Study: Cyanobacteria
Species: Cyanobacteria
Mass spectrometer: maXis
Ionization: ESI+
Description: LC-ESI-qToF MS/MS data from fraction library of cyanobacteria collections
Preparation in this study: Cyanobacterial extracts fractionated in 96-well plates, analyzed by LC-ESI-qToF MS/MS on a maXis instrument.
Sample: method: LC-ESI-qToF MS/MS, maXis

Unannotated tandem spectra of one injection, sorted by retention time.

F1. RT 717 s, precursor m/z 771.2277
158.960	199
200.955	116
226.950	999
227.957	138
294.951	88
362.923	230
430.914	171
498.901	510
500.914	81
566.891	396
567.886	129
634.877	104
702.859	86
769.523	542

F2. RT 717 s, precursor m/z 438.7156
135.065	671
149.960	704
170.100	655
173.121	638
214.251	753
242.289	819
242.943	638
287.313	671
300.973	655
301.211	655
371.157	999
372.156	982
398.963	704
436.186	999

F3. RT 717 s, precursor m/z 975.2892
158.962	226
226.949	999
227.956	113
289.154	119
294.940	148
362.927	587
430.910	623
498.907	213
566.889	222
634.865	257
702.854	226
770.848	240
807.799	113
838.834	178

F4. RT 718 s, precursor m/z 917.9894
226.949	999
242.925	536
362.924	391
439.147	311
498.896	489
503.243	713
504.249	326
537.247	680
565.245	876
566.243	365
831.533	304
839.517	365
857.530	358
858.520	416

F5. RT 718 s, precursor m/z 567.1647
90.981	126
158.962	662
226.949	778
284.305	126
294.935	306
311.292	126
362.926	999
363.923	169
430.914	578
431.918	189
520.579	163
564.595	111
565.466	113
565.617	143

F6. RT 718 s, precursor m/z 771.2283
90.973	109
158.963	106
222.876	72
226.949	999
280.242	70
362.925	202
363.930	90
430.913	571
498.902	428
566.897	159
574.940	129
634.875	115
702.870	113
769.523	293

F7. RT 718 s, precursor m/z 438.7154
90.977	592
177.158	645
186.212	710
215.255	526
218.061	566
242.281	999
311.061	513
319.341	684
360.033	539
371.168	750
436.308	473
436.454	592
437.194	526

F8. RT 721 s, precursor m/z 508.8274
226.251	410
256.263	598
284.292	410
292.095	427
325.158	419
371.168	692
372.157	393
372.203	410
375.901	393
439.145	991
470.350	427
506.524	760
506.561	999
507.296	734

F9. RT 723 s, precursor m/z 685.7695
80.106	347
158.958	262
213.015	250
226.952	317
242.926	274
258.909	250
278.242	274
343.128	256
375.226	268
463.303	274
566.896	317
640.596	317
683.426	999
683.565	292

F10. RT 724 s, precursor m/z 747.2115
135.000	274
226.949	558
271.244	264
378.902	330
472.319	254
495.286	254
553.453	284
566.912	264
709.383	999
710.380	563
711.368	604
744.570	274
744.820	416
745.420	345

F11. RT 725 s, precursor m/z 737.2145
158.961	117
226.950	999
294.942	85
362.922	371
430.911	403
431.925	83
494.563	95
495.571	88
498.900	262
566.884	199
702.854	104
733.837	110
734.552	134
735.480	142

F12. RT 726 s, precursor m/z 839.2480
155.108	49
158.964	89
226.949	999
228.952	82
362.923	244
430.914	208
498.902	122
500.900	52
566.889	298
634.879	60
652.490	53
702.865	148
770.854	58
837.560	54

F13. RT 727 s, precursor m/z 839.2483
158.963	339
226.950	999
227.951	145
294.936	139
294.965	134
362.920	203
430.914	302
498.898	186
566.886	327
634.870	283
635.876	149
702.864	362
703.870	161
837.571	153

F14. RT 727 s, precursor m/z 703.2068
158.963	312
226.950	997
294.935	117
295.947	69
341.119	64
362.926	263
430.911	999
431.923	81
432.912	92
494.575	74
498.900	95
566.884	78
701.383	68
701.479	65

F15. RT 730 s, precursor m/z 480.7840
226.942	638
256.259	724
256.296	655
265.964	655
287.788	741
296.323	793
314.751	810
349.184	724
369.222	603
371.159	638
413.228	655
443.019	672
478.279	999
478.529	913

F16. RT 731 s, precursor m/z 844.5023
158.960	100
226.947	380
264.160	102
446.876	192
474.323	111
497.301	194
608.883	118
709.109	105
775.528	999
776.532	726
777.535	369
812.532	107
841.682	126
842.567	111

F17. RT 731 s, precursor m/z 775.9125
125.130	178
129.051	203
158.959	254
226.949	609
313.274	193
341.276	178
362.933	219
395.900	178
497.307	999
498.312	435
519.289	780
567.912	273
772.863	181
773.600	209

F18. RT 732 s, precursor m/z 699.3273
158.961	246
207.109	72
226.949	999
294.937	92
312.299	72
362.923	86
374.347	74
430.912	466
431.924	85
498.903	92
566.889	529
634.889	130
669.448	75
696.524	72

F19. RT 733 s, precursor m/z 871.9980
158.962	435
226.950	999
362.926	157
430.911	310
488.388	114
498.904	233
517.253	116
533.260	213
566.892	190
567.891	149
592.260	194
593.275	751
594.273	547
634.876	248

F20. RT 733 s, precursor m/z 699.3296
158.962	160
216.034	88
226.949	999
362.925	213
430.911	626
493.131	103
498.900	203
566.887	350
567.884	102
632.595	87
634.874	149
696.661	75
697.542	88
697.634	97

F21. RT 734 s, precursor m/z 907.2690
158.966	214
226.949	999
362.926	380
498.893	247
532.239	165
538.252	194
625.264	235
626.264	179
634.880	322
702.857	266
770.849	335
903.557	561
904.564	322
905.560	201

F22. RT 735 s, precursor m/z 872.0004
158.957	225
226.949	999
227.956	150
362.918	246
430.911	305
498.900	156
533.247	219
534.250	133
566.885	206
592.265	181
593.272	741
594.272	451
595.277	136
702.853	127

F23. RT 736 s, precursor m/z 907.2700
158.964	147
226.949	999
294.938	155
362.921	280
430.911	179
565.238	170
566.891	162
625.257	130
634.869	283
702.864	224
770.852	194
903.561	337
904.562	159
905.571	171

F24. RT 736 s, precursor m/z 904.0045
158.963	267
226.949	999
362.922	267
504.236	167
537.240	213
566.242	152
566.888	316
591.261	213
606.238	202
625.264	310
626.258	151
634.874	327
702.858	259
770.846	199

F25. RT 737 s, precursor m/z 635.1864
158.963	425
166.178	100
226.950	999
294.934	118
362.925	863
364.931	100
391.184	100
430.911	708
498.896	183
566.879	112
631.579	145
632.953	155
633.416	199
633.461	126

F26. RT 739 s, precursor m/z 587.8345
197.957	510
216.918	520
226.948	999
242.915	520
279.246	500
295.937	520
362.919	843
383.064	604
408.382	500
466.530	697
517.788	572
555.341	583
568.567	562
584.363	989

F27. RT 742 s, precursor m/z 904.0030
158.962	169
226.950	999
362.926	120
430.910	150
498.905	134
556.859	82
591.259	150
625.278	113
634.877	330
702.871	104
770.853	202
823.512	87
885.568	113
901.547	298

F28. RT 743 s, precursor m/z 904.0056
158.961	236
226.950	999
294.938	110
362.925	512
430.921	181
565.249	132
625.261	108
634.876	185
702.868	181
770.853	214
823.513	124
838.831	121
884.539	119
901.545	316

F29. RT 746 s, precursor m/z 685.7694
200.948	260
216.928	251
226.950	999
362.926	282
430.914	332
472.892	291
523.460	255
605.331	224
616.579	269
620.551	327
634.875	291
683.428	618
683.474	573
683.987	385

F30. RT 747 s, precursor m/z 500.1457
158.962	189
184.908	40
226.950	999
227.955	73
228.960	44
294.939	59
305.155	45
362.928	257
363.936	37
430.918	140
435.888	43
480.446	39
496.569	78
497.578	155
